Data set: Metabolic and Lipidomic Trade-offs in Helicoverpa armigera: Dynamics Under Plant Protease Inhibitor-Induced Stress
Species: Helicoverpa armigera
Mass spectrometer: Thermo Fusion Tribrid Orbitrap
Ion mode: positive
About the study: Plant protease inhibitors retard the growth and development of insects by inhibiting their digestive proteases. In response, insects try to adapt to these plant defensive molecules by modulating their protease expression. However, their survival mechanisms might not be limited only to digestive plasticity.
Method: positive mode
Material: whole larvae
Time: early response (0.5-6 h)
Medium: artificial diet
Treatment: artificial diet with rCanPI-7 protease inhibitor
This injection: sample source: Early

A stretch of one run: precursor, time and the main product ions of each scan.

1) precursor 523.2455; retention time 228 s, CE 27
# mz | Int.
523.2424 | 95
505.3452 | 94
185.0755 | 235
184.0723 | 999
105.1098 | 57
104.1065 | 256

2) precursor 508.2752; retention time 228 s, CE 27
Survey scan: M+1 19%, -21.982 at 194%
# mz | Int.
508.2719 | 999
360.1840 | 8
336.3235 | 6

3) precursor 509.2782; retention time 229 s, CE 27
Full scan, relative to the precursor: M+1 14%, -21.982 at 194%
# mz | Int.
509.2746 | 999
361.1876 | 6
337.3265 | 8
173.4963 | 18

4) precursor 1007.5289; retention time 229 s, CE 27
# mz | Int.
523.3552 | 216
523.2419 | 387
522.3519 | 253
505.3440 | 64
504.3409 | 75
185.0756 | 76
184.0721 | 999
105.1097 | 30
104.1064 | 268

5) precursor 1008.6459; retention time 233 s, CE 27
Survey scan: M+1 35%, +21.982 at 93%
# mz | Int.
883.3279 | 52
524.3577 | 131
524.2443 | 815
523.3588 | 191
523.2418 | 700
522.3513 | 113
186.0764 | 64
185.0754 | 146
184.0721 | 999
148.8605 | 69
148.8494 | 81
148.8384 | 125
148.8279 | 71
104.1064 | 220

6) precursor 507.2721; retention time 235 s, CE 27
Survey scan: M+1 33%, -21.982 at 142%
# mz | Int.
507.2685 | 999
359.1806 | 16

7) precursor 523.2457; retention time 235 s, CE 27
# mz | Int.
523.2426 | 128
505.3453 | 75
185.0756 | 238
184.0723 | 999
105.1098 | 45
104.1065 | 193

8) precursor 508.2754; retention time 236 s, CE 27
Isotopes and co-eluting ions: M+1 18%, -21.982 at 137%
# mz | Int.
508.2718 | 999
360.1844 | 9
359.1806 | 6

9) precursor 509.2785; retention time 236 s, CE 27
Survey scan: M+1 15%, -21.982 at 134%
# mz | Int.
509.2747 | 999
361.1858 | 9
360.1829 | 7
337.3276 | 7

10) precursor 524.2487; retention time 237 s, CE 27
# mz | Int.
524.2468 | 222
506.3478 | 88
463.2165 | 113
339.2871 | 119
186.0764 | 265
185.0757 | 372
184.0722 | 999
167.9787 | 34
105.1097 | 64
104.1064 | 227

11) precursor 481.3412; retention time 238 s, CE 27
# mz | Int.
481.3375 | 999
452.2985 | 270
340.2904 | 973
339.2870 | 118
281.1959 | 38

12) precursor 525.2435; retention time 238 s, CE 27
# mz | Int.
525.2394 | 988
507.3513 | 133
464.2202 | 255
340.2908 | 273
339.2875 | 36
187.0798 | 115
186.0765 | 537
185.0757 | 444
184.0721 | 999
167.9789 | 109
148.8442 | 34
148.8419 | 40
105.1098 | 115
104.1064 | 254

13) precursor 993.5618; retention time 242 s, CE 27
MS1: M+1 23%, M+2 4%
# mz | Int.
509.2744 | 580
508.2715 | 999
507.2681 | 619

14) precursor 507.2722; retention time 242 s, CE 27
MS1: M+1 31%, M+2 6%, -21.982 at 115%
# mz | Int.
507.2684 | 999
359.1805 | 19

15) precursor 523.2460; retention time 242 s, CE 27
# mz | Int.
523.2422 | 213
505.3450 | 75
185.0756 | 235
184.0721 | 999
105.1097 | 42
104.1064 | 191

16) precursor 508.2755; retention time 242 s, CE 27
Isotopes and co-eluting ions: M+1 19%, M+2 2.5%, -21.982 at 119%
# mz | Int.
508.2716 | 999
360.1837 | 13
359.1801 | 6

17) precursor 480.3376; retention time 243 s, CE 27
# mz | Int.
480.3341 | 589
451.2952 | 168
339.2870 | 999
280.1914 | 34

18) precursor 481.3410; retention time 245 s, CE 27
# mz | Int.
481.3374 | 804
452.2984 | 213
340.2904 | 999
339.2868 | 131
309.2958 | 34

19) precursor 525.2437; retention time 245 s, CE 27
# mz | Int.
525.2402 | 999
507.3520 | 64
464.2195 | 148
363.7319 | 21
340.2900 | 245
339.2870 | 27
187.0802 | 48
186.0764 | 378
185.0756 | 305
184.0720 | 619
167.9787 | 45
165.0896 | 31
105.1096 | 52
104.1064 | 168

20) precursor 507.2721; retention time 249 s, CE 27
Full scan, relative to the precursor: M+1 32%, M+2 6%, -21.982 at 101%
# mz | Int.
507.2684 | 999
359.1806 | 19

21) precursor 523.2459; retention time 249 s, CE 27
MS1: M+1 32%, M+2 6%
# mz | Int.
523.2422 | 263
505.3449 | 78
185.0756 | 240
184.0721 | 999
105.1098 | 41
104.1064 | 186

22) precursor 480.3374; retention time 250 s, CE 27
# mz | Int.
480.3341 | 307
451.2950 | 90
339.2869 | 999
308.2926 | 34

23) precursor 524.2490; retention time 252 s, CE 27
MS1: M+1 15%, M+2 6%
# mz | Int.
506.3478 | 84
463.2167 | 155
339.2871 | 239
186.0765 | 262
185.0758 | 414
184.0722 | 999
167.9789 | 56
105.1098 | 60
104.1065 | 221
86.0960 | 30

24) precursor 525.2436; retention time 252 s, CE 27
# mz | Int.
525.2399 | 999
507.3514 | 40
464.2205 | 180
407.3936 | 34
340.2904 | 282
187.0803 | 103
186.0765 | 291
185.0756 | 305
184.0722 | 558
167.9789 | 32
138.0714 | 35
116.1590 | 31
105.1099 | 79
104.1063 | 150

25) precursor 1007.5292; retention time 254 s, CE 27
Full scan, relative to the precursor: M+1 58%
# mz | Int.
907.9086 | 103
782.1765 | 103
627.1567 | 99
612.3596 | 88
549.0970 | 94
523.2420 | 999
511.2594 | 94
424.2565 | 103
351.9501 | 105
226.8030 | 103
184.0722 | 265
104.1064 | 130

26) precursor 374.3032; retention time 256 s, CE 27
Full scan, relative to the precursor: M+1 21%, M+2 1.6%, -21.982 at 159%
# mz | Int.
374.3004 | 999
220.9325 | 5

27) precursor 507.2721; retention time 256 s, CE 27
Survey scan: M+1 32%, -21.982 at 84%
# mz | Int.
507.2684 | 999
359.1805 | 22

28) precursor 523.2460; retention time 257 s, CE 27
# mz | Int.
523.2422 | 93
505.3450 | 72
185.0757 | 240
184.0722 | 999
105.1098 | 44
104.1065 | 184

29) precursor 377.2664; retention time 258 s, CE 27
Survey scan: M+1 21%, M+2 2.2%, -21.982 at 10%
# mz | Int.
377.2635 | 999
320.0252 | 9
311.2257 | 10
303.8642 | 9
161.0128 | 9
157.9939 | 9
120.1239 | 8
90.0083 | 10
89.0593 | 14

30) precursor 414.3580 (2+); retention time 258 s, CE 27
# mz | Int.
730.4667 | 7
599.8071 | 8
414.3548 | 999
355.2815 | 106
253.2507 | 21
220.9327 | 20
207.0214 | 7
173.4977 | 30
162.8808 | 8
146.3830 | 7
144.1011 | 10
133.5585 | 7
90.9760 | 8
85.0280 | 190

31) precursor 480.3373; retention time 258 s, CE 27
# mz | Int.
480.3342 | 155
451.2953 | 54
339.2870 | 999
308.2926 | 30

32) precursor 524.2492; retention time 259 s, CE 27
# mz | Int.
506.3478 | 102
463.2167 | 134
339.2870 | 206
186.0764 | 253
185.0756 | 343
184.0721 | 999
167.9788 | 34
105.1098 | 84
104.1064 | 208

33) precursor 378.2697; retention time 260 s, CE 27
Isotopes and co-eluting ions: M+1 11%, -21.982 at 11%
# mz | Int.
378.2672 | 999
182.1415 | 38
165.8123 | 34
154.1573 | 38
148.8697 | 35
148.8594 | 55
148.8485 | 92
148.8384 | 76
148.8370 | 92
148.8271 | 72
91.1053 | 45
87.0435 | 59

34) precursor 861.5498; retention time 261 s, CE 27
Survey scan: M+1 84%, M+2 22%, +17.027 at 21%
# mz | Int.
507.2683 | 999

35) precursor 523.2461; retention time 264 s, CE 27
# mz | Int.
523.2417 | 66
505.3447 | 71
185.0756 | 230
184.0721 | 999
105.1098 | 46
104.1064 | 198

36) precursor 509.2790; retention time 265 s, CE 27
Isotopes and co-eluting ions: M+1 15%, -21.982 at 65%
# mz | Int.
509.2750 | 999
453.2135 | 16
361.1852 | 8
360.1833 | 11
304.8934 | 6

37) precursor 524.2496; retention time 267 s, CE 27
# mz | Int.
524.2434 | 61
506.3471 | 76
463.2160 | 142
339.2869 | 271
186.0765 | 196
185.0757 | 314
184.0721 | 999
167.9786 | 36
105.1097 | 80
104.1064 | 229

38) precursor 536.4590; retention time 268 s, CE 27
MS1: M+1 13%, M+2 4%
# mz | Int.
536.4547 | 999
518.3586 | 14
339.2873 | 42
265.2513 | 39
258.2682 | 70
257.2652 | 152
256.2617 | 113
247.2402 | 26
221.1798 | 23
220.1760 | 40
219.1726 | 37
184.0721 | 341
104.1063 | 35
86.0958 | 11

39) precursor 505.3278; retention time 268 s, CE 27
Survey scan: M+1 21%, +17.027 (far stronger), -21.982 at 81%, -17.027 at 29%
# mz | Int.
488.2972 | 300
432.2352 | 711
431.2324 | 133
376.1727 | 999
375.1696 | 357
320.1101 | 38
319.1077 | 37
134.1033 | 49

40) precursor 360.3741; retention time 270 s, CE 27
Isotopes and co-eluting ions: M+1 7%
# mz | Int.
360.3719 | 999
342.3618 | 21
106.0857 | 7

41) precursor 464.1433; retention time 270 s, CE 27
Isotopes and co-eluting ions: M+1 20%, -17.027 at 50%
# mz | Int.
447.1159 | 40
446.3011 | 30
431.0840 | 227
361.0234 | 999
360.0266 | 153
359.0258 | 209
343.0128 | 200
341.0151 | 42
310.3082 | 64
292.2980 | 117
167.0544 | 74
149.0438 | 88
91.0569 | 111

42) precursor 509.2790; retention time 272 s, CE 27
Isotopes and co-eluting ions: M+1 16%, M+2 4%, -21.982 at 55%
# mz | Int.
509.2751 | 999
453.2125 | 12
361.1862 | 10
360.1825 | 7

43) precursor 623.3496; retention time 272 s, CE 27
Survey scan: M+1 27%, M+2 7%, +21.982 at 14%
# mz | Int.
525.3683 | 999
359.1006 | 101
261.1248 | 506
184.0949 | 47
183.0398 | 55
148.8527 | 35
148.8436 | 49

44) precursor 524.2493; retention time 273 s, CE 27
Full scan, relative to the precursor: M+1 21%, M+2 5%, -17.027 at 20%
# mz | Int.
524.2444 | 61
506.3456 | 50
463.2156 | 79
339.2870 | 189
186.0763 | 94
185.0757 | 142
184.0721 | 999
105.1095 | 39
104.1064 | 126

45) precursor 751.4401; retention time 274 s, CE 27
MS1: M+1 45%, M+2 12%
# mz | Int.
751.4341 | 999
561.5451 | 10
552.3306 | 11
544.7825 | 13
505.5667 | 12
486.4802 | 12
472.6728 | 11
406.4907 | 15
274.3350 | 13
178.0986 | 13
145.0416 | 11
120.0102 | 10

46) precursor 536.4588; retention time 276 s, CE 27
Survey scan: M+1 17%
# mz | Int.
536.4547 | 999
518.3563 | 38
339.2870 | 28
299.0585 | 25
265.2505 | 46
258.2685 | 45
257.2650 | 128
256.2614 | 86
220.1763 | 49
184.0720 | 609
148.8604 | 23
148.8492 | 44
148.8398 | 48
104.1065 | 177

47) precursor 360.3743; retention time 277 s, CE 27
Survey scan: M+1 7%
# mz | Int.
360.3718 | 999
342.3615 | 19
173.4972 | 10
106.0856 | 7

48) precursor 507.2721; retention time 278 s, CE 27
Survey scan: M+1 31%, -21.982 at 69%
# mz | Int.
507.2684 | 999
359.1805 | 43

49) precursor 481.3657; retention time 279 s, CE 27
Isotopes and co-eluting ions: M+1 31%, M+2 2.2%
# mz | Int.
481.3624 | 999
472.3216 | 9
420.4501 | 9
369.3400 | 8
368.1621 | 8
355.2240 | 13
340.2902 | 182
339.2865 | 20
259.0201 | 9
91.0632 | 9

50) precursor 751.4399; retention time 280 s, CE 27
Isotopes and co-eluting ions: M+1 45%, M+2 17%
# mz | Int.
751.4341 | 999
647.9760 | 12
473.2453 | 15
419.1754 | 12
328.8326 | 17
310.6901 | 10
266.1815 | 12
205.0886 | 12
92.0483 | 13

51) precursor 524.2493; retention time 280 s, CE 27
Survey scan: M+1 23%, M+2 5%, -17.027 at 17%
# mz | Int.
524.2478 | 30
184.0721 | 999
104.1064 | 32

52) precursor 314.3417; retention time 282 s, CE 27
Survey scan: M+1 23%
# mz | Int.
314.3395 | 999
296.3293 | 41

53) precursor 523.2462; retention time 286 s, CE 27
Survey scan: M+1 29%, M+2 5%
# mz | Int.
523.2419 | 370
505.3444 | 94
185.0756 | 221
184.0721 | 999
105.1097 | 45
104.1064 | 211

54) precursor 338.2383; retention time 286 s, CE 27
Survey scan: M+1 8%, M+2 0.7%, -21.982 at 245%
# mz | Int.
338.2359 | 999
321.3127 | 8
150.0982 | 10
149.1312 | 9
149.0948 | 12
123.1162 | 8
111.1161 | 10
111.0798 | 8
109.1001 | 8
101.0589 | 7
97.1004 | 17
97.0641 | 7
95.0847 | 11
83.0848 | 10

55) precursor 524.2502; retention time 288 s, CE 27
# mz | Int.
184.0723 | 999

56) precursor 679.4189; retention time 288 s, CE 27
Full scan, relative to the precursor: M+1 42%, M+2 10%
# mz | Int.
679.5501 | 7
679.5224 | 6
679.4135 | 999
679.3043 | 6
679.2770 | 7

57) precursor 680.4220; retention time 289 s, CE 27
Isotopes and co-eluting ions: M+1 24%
# mz | Int.
680.4169 | 999
607.3871 | 13
551.3249 | 15
495.2622 | 10

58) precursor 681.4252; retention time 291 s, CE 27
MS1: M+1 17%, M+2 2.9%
# mz | Int.
681.4197 | 999
664.4540 | 7
608.3904 | 18
552.3263 | 16
551.3259 | 8
496.2674 | 7
408.4550 | 6
408.4263 | 6
184.0723 | 7

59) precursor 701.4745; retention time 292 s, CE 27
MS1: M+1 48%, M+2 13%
# mz | Int.
660.2865 | 999
659.2804 | 64
590.0897 | 51
454.1944 | 50
398.9648 | 50
316.1944 | 47
285.8274 | 55
247.9782 | 51
211.9346 | 48
163.9921 | 55
128.9848 | 52
123.8650 | 50

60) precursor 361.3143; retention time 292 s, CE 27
# mz | Int.
344.6625 | 491
308.0797 | 503
255.2298 | 999
246.9958 | 537
83.8925 | 478
80.1141 | 454
79.9310 | 509

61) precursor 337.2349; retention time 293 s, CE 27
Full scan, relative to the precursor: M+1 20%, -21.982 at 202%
# mz | Int.
337.2324 | 999
149.0949 | 10

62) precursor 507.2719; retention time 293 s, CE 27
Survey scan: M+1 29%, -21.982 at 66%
# mz | Int.
507.2681 | 999
359.1805 | 34

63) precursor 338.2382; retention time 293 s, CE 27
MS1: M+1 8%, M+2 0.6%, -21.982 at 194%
# mz | Int.
338.2358 | 999
321.3133 | 17
303.3040 | 9
149.1310 | 12
135.1159 | 10
121.1002 | 11
111.1160 | 15
111.0794 | 11
109.1006 | 14
100.0750 | 12
97.1004 | 23
95.0848 | 14
83.0849 | 19
81.0693 | 9

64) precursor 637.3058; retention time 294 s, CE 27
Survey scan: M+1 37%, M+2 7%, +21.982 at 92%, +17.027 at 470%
# mz | Int.
637.3010 | 153
581.2386 | 999
525.1765 | 472
469.1139 | 71
393.0833 | 106
337.0212 | 66

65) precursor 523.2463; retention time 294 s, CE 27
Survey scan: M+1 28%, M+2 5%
# mz | Int.
523.2421 | 263
505.3456 | 76
185.0755 | 245
184.0720 | 999
104.1062 | 162

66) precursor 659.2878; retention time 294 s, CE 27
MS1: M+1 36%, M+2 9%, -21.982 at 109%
# mz | Int.
659.2827 | 999
133.0849 | 8
89.0589 | 6

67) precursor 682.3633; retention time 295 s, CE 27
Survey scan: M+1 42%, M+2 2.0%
# mz | Int.
637.3010 | 718
609.3942 | 31
581.2917 | 52
581.2390 | 999
546.3491 | 216
525.1751 | 170
487.2764 | 243
423.0663 | 31
406.1200 | 53
406.0903 | 32
302.0723 | 34
184.0724 | 34
146.9808 | 63
104.1068 | 31

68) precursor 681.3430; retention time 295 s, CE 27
# mz | Int.
608.3896 | 272
552.3275 | 373
173.5012 | 415
75.7151 | 365
75.7123 | 999

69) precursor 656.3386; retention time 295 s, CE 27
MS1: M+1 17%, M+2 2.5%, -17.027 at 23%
# mz | Int.
639.3073 | 724
583.2449 | 999
582.2419 | 235
527.1824 | 154
526.1797 | 84
260.1708 | 33
259.1671 | 38

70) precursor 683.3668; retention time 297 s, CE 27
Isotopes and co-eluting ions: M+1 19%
# mz | Int.
665.0060 | 92
638.3049 | 999
582.2422 | 912
581.2376 | 189
547.3553 | 314
526.1812 | 189
488.2789 | 277
405.6625 | 92
371.1783 | 100
328.8329 | 94
285.1056 | 147
237.8152 | 91
184.0728 | 106
146.9808 | 185

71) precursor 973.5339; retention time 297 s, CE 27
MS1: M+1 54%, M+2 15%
# mz | Int.
866.4928 | 38
659.2817 | 179
653.7466 | 32
638.3047 | 107
637.3011 | 140
582.2425 | 61
581.2411 | 160
455.2724 | 32
406.9110 | 37
337.2325 | 999
141.1702 | 30

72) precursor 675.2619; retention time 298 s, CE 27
# mz | Int.
528.3003 | 813
527.2971 | 234
490.2485 | 206
489.2451 | 100
472.2380 | 621
471.2346 | 305
434.1862 | 437
433.1829 | 309
416.1757 | 667
415.1724 | 482
324.1864 | 844
323.1830 | 979
268.1242 | 539
267.1208 | 999

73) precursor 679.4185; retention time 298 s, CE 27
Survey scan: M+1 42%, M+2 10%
# mz | Int.
679.5513 | 7
679.4138 | 999
679.3043 | 6
679.2776 | 7

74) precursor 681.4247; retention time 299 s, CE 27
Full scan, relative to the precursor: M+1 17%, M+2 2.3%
# mz | Int.
681.4201 | 999
608.3911 | 8
552.3271 | 15
496.2662 | 9

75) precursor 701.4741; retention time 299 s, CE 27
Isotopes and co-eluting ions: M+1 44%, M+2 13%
# mz | Int.
660.2865 | 999
659.2833 | 76
184.0714 | 32

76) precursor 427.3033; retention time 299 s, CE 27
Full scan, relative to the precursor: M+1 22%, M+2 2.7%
# mz | Int.
427.3003 | 999
324.3241 | 19

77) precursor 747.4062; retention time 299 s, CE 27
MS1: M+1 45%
# mz | Int.
679.4136 | 999

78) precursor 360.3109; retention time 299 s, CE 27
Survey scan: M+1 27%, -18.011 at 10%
# mz | Int.
270.1260 | 999
185.2127 | 723
176.0586 | 850

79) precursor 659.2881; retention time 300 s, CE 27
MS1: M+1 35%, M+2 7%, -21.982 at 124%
# mz | Int.
659.2832 | 999
133.0851 | 7
89.0593 | 7

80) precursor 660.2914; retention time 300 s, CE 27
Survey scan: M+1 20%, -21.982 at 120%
# mz | Int.
660.2866 | 999
133.0853 | 6
89.0592 | 8

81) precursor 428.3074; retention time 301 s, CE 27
# mz | Int.
428.3044 | 541
369.2976 | 226
267.2666 | 56
144.1011 | 38
85.0280 | 999

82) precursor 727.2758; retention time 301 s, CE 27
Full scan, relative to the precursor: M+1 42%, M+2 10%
# mz | Int.
659.2829 | 999
90.9759 | 33

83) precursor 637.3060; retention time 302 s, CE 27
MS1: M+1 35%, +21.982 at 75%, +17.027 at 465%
# mz | Int.
637.3015 | 165
581.2389 | 999
525.1766 | 458
469.1143 | 68
393.0836 | 102
337.0213 | 75

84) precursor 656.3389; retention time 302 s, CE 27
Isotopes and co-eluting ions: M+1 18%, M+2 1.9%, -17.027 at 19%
# mz | Int.
639.3077 | 754
583.2454 | 999
582.2425 | 253
527.1827 | 173
526.1804 | 82
277.2147 | 50
260.1707 | 39
259.1675 | 50
125.0952 | 37
95.0850 | 32

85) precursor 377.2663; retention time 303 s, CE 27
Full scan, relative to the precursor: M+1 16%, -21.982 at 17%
# mz | Int.
377.2639 | 999
263.1619 | 39
195.1215 | 43
125.0889 | 34
90.9760 | 62
89.0592 | 82

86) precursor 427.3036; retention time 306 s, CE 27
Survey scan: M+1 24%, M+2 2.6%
# mz | Int.
427.3004 | 999
324.3240 | 9

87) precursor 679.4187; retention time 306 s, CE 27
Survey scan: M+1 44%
# mz | Int.
679.5504 | 7
679.4138 | 999
679.3044 | 6
679.2772 | 7

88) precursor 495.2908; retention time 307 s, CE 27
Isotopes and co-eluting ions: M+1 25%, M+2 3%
# mz | Int.
427.3001 | 999

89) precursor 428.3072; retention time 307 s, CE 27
# mz | Int.
428.3041 | 561
369.2975 | 237
267.2665 | 51
144.1011 | 38
85.0280 | 999

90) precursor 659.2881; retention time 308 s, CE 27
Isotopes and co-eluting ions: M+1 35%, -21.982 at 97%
# mz | Int.
659.2830 | 999
134.0883 | 6
133.0851 | 24
89.0589 | 14

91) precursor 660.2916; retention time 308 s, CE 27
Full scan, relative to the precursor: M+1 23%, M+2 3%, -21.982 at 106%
# mz | Int.
660.2865 | 999
517.7613 | 10
406.1619 | 11
406.0556 | 11
250.9708 | 12
244.7426 | 11
201.9583 | 9
161.8773 | 8
133.0849 | 13
89.0591 | 14
